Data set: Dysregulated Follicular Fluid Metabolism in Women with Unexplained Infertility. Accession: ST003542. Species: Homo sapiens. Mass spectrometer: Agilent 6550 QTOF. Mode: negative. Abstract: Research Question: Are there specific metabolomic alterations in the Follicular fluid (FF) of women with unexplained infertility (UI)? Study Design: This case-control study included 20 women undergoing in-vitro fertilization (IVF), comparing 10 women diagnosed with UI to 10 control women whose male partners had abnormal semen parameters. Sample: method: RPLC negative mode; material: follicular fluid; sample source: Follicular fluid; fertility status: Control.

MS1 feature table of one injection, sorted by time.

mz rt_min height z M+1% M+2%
390.992 5.27 1.7e3 - - -
432.003 5.27 1.5e3 - - -
499.971 5.27 1.5e3 - - -
178.985 5.27 1.4e3 - - -
493.955 5.27 1.2e3 - - -
162.014 5.27 1.1e3 - - -
178.013 5.27 9.6e2 - - -
250.989 5.27 8.2e2 - - -
430.996 5.27 7.9e2 - - -
115.026 5.27 6.7e2 - - -
289.946 5.27 6.5e2 - - -
415.189 5.27 6.1e2 - - -
242.170 5.30 3.6e3 1 22 -
287.948 5.30 1.6e3 - - -
262.990 5.30 1.4e3 - - -
414.994 5.30 1.1e3 - - -
339.890 5.30 1.1e3 - - -
166.990 5.30 8.9e2 - - -
327.000 5.30 8.4e2 - - -
470.999 5.30 8.4e2 - - -
147.016 5.30 7.2e2 - - -
228.877 5.30 6.9e2 - - -
502.988 5.30 6.3e2 - - -
549.918 5.30 6.1e2 - - -
341.887 5.30 5.7e2 - - -
450.044 5.30 5.6e2 - - -
522.989 5.30 5.3e2 - - -
264.774 5.30 5.3e2 - - -
251.120 5.30 5.2e2 - - -
136.887 5.32 1.9e3 - - -
419.197 5.32 1.5e3 - - -
475.984 5.32 1.4e3 - - -
338.992 5.32 1.3e3 - - -
477.980 5.32 1.3e3 - - -
404.999 5.32 1.2e3 - - -
501.986 5.32 1.1e3 - - -
162.992 5.32 9.5e2 - - -
337.134 5.32 9.5e2 - - -
102.954 5.32 4.6e2 - - -
378.994 5.33 1.1e3 - - -
320.989 5.33 1.1e3 - - -
168.944 5.33 9.1e2 - - -
406.992 5.33 9.1e2 - - -
428.986 5.33 8.4e2 - - -
168.985 5.33 8.3e2 - - -
460.996 5.33 7.8e2 - - -
266.794 5.33 7.0e2 - - -
468.983 5.33 6.8e2 - - -
203.079 5.33 6.6e2 - - -
346.985 5.35 1.3e3 - - -
336.988 5.35 1.2e3 - - -
407.155 5.35 1.1e3 - - -
370.991 5.35 1.1e3 - - -
498.984 5.35 9.3e2 - - -
142.946 5.35 7.4e2 - - -
172.953 5.35 7.3e2 - - -
500.979 5.35 6.9e2 - - -
212.988 5.35 6.5e2 - - -
241.140 5.35 6.1e2 - - -
217.844 5.37 1.2e3 - - -
312.985 5.37 1.1e3 - - -
416.996 5.37 1.0e3 - - -
515.271 5.37 9.5e2 - - -
476.996 5.37 9.3e2 - - -
334.000 5.37 8.8e2 - - -
420.989 5.37 8.2e2 - - -
509.931 5.37 6.9e2 - - -
492.985 5.37 6.8e2 - - -
159.875 5.37 5.7e2 - - -
198.977 5.37 5.5e2 - - -
128.990 5.37 5.3e2 - - -
507.005 5.37 5.2e2 - - -
547.000 5.37 4.7e2 - - -
380.995 5.38 9.8e2 - - -
479.986 5.38 5.1e2 - - -
298.987 5.43 1.8e3 - - -
390.989 5.43 1.5e3 - - -
376.983 5.43 1.1e3 - - -
262.985 5.43 1.1e3 - - -
248.986 5.43 1.1e3 - - -
414.047 5.43 1.1e3 - - -
310.983 5.43 9.0e2 - - -
249.107 5.43 5.5e2 - - -
260.812 5.43 4.2e2 - - -
441.104 5.47 1.3e3 - - -
301.819 5.47 1.1e3 - - -
190.990 5.47 1.0e3 - - -
431.003 5.47 1.0e3 - - -
166.988 5.47 9.2e2 - - -
274.986 5.47 8.8e2 - - -
194.982 5.47 8.5e2 - - -
188.992 5.47 8.1e2 - - -
174.992 5.47 6.3e2 - - -
408.161 5.47 4.4e2 - - -
280.981 5.51 1.8e3 - - -
292.979 5.51 1.6e3 - - -
434.000 5.51 1.5e3 - - -
285.120 5.51 1.4e3 - - -
294.987 5.51 1.1e3 - - -
328.989 5.51 1.1e3 - - -
